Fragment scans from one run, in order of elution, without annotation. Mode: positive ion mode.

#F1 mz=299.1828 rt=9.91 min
MZ: 299.1862; 253.1804; 183.1422; 247.1886; 109.0636; 177.1287; 276.9144; 120.9854; 297.2375; 255.0941
RelativeIntensity: 100.0; 15.0; 12.0; 9.7; 8.3; 7.0; 7.0; 6.3; 6.3; 6.0

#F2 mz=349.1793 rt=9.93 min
MZ: 349.1842; 80.0281; 232.0139; 279.1568; 331.1855; 295.9976; 149.1236; 347.1312; 181.0489
RelativeIntensity: 100.0; 6.3; 4.1; 3.7; 3.6; 3.4; 3.2; 3.2; 3.1

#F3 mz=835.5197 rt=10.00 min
MZ: 173.0783; 298.9307; 811.3113; 804.5744; 685.4299; 133.0864; 269.1420; 376.2231; 437.2818; 444.1506
RelativeIntensity: 100.0; 10.6; 8.9; 8.4; 7.7; 7.2; 7.2; 7.2; 7.2; 7.2

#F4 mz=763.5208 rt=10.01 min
MZ: 101.0714; 532.0208; 761.0532; 380.2461; 494.8051; 123.0798; 425.8068; 743.8997; 540.3483; 204.8171
RelativeIntensity: 100.0; 12.1; 10.3; 10.0; 10.0; 9.7; 9.7; 9.7; 9.4; 9.1

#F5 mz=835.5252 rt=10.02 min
MZ: 173.0785; 174.0843; 797.0330; 173.1786; 175.0758; 685.4308; 459.3089; 832.5741; 686.4348; 833.8657
RelativeIntensity: 100.0; 14.8; 10.1; 5.9; 5.0; 4.7; 4.2; 4.2; 3.9; 3.9

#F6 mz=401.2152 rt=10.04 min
MZ: 399.3111; 352.6805; 389.7093; 278.0767; 117.9580; 353.1858; 354.1880; 367.9944; 398.0085; 353.6888
RelativeIntensity: 100.0; 69.4; 21.0; 17.0; 16.1; 15.6; 13.0; 11.2; 11.2; 10.7

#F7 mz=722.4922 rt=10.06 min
MZ: 685.4348; 686.4424; 663.4512; 664.4556; 495.2725; 607.4058; 551.3284; 665.4647; 439.2016; 719.4058
RelativeIntensity: 100.0; 21.3; 17.7; 8.5; 3.8; 3.3; 3.2; 2.3; 1.9; 1.9

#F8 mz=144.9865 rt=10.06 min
MZ: 121.9657; 131.9627; 116.9790; 117.9574; 137.9336; 104.9473; 124.0930
RelativeIntensity: 100.0; 28.3; 5.0; 4.2; 4.0; 3.7; 3.0

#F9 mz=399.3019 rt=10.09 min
MZ: 352.6760; 397.2949; 368.9987; 379.0070; 171.1008; 390.7145; 262.0504; 333.0044; 396.9630; 219.9301
RelativeIntensity: 100.0; 84.3; 30.3; 30.3; 28.1; 28.1; 27.0; 27.0; 27.0; 25.8

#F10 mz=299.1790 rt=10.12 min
MZ: 253.1754; 170.0221; 89.0649; 250.9056; 140.0810
RelativeIntensity: 100.0; 48.3; 46.7; 38.3; 35.0

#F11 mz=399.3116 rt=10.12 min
MZ: 399.3096; 353.6807; 397.2830; 158.9645; 324.6576; 378.0074; 352.6835; 190.8965; 103.9465; 115.9655
RelativeIntensity: 100.0; 19.0; 13.4; 11.4; 7.4; 6.9; 6.7; 6.0; 5.6; 5.6

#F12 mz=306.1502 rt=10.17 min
MZ: 259.1260; 107.9674; 192.8882; 205.0294; 80.9477; 138.9068; 231.1013; 239.0842
RelativeIntensity: 100.0; 96.0; 96.0; 88.0; 84.0; 84.0; 76.0; 64.0

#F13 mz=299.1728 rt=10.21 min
MZ: 297.1707; 297.1310; 232.9818; 265.0600; 233.0804; 283.1752; 135.0000; 132.9956; 129.9831; 280.2304
RelativeIntensity: 100.0; 79.1; 60.4; 56.2; 54.2; 50.0; 47.9; 37.5; 35.4; 35.4

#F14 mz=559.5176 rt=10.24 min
MZ: 559.5242; 144.9760; 369.1618; 134.9966; 320.9553; 557.2950; 239.0418; 271.0346; 193.1131; 500.9860
RelativeIntensity: 100.0; 10.9; 10.3; 10.0; 9.4; 9.1; 8.0; 7.7; 7.4; 7.1

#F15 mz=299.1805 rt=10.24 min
MZ: 299.1834; 283.1885; 153.9793; 200.1239; 242.1039; 233.9936; 129.9928; 170.9924; 122.0690; 162.0597
RelativeIntensity: 100.0; 6.7; 6.0; 5.0; 4.8; 4.1; 3.7; 3.4; 3.2; 3.2

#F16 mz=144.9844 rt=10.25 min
MZ: 121.9656; 144.9827; 131.9582; 133.9594; 132.9688; 133.9489; 135.9699; 122.9709; 102.9553; 103.9546
RelativeIntensity: 100.0; 28.1; 17.3; 4.4; 2.5; 2.3; 2.3; 2.2; 2.1; 2.0

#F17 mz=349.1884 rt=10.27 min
MZ: 179.1018; 268.1490; 347.1387; 331.1967; 195.0291; 347.2322; 89.9927; 304.1487; 294.1478; 334.1720
RelativeIntensity: 100.0; 96.5; 96.5; 75.9; 72.4; 72.4; 68.9; 68.9; 65.5; 62.1

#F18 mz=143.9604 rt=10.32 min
MZ: 121.9662; 115.9632; 131.9624; 123.9586; 117.9796; 141.9821; 116.9688
RelativeIntensity: 100.0; 20.2; 18.9; 8.5; 7.2; 5.0; 4.7

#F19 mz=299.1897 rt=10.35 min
MZ: 90.9770; 254.1820; 85.9984; 165.1321; 175.1250; 253.1875; 217.1535; 252.8282; 80.9468; 209.1134
RelativeIntensity: 100.0; 75.0; 55.8; 53.9; 51.9; 50.0; 48.1; 48.1; 46.2; 46.2

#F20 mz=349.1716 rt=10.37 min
MZ: 347.1710; 181.0827; 168.9877; 293.1673; 316.1983; 300.9796; 209.1144; 163.0738; 295.0800; 264.1292
RelativeIntensity: 100.0; 63.0; 57.4; 53.7; 48.1; 44.5; 42.6; 40.7; 38.9; 37.0

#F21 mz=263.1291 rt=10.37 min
MZ: 261.1300; 230.8798; 129.9864; 238.8784; 192.8791; 234.9005; 260.1143; 228.8928
RelativeIntensity: 100.0; 16.0; 7.5; 7.1; 6.8; 6.4; 6.4; 5.7

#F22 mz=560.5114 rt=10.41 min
MZ: 158.9674; 270.9931; 216.8989; 261.1317; 234.9241; 411.1024; 519.9894; 521.0046; 222.1170; 414.7842
RelativeIntensity: 100.0; 91.3; 67.4; 63.1; 60.9; 60.9; 58.7; 56.5; 54.3; 54.3

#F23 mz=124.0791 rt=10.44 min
MZ: 83.0610; 81.0399; 121.9661
RelativeIntensity: 100.0; 29.5; 28.4

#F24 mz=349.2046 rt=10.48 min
MZ: 347.1480; 289.1388; 346.2254; 173.0057; 347.1985; 132.9867; 325.0545; 123.0435; 288.9503; 305.1438
RelativeIntensity: 100.0; 64.6; 58.3; 54.2; 54.2; 52.1; 52.1; 47.9; 45.8; 43.7

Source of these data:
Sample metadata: blank injection
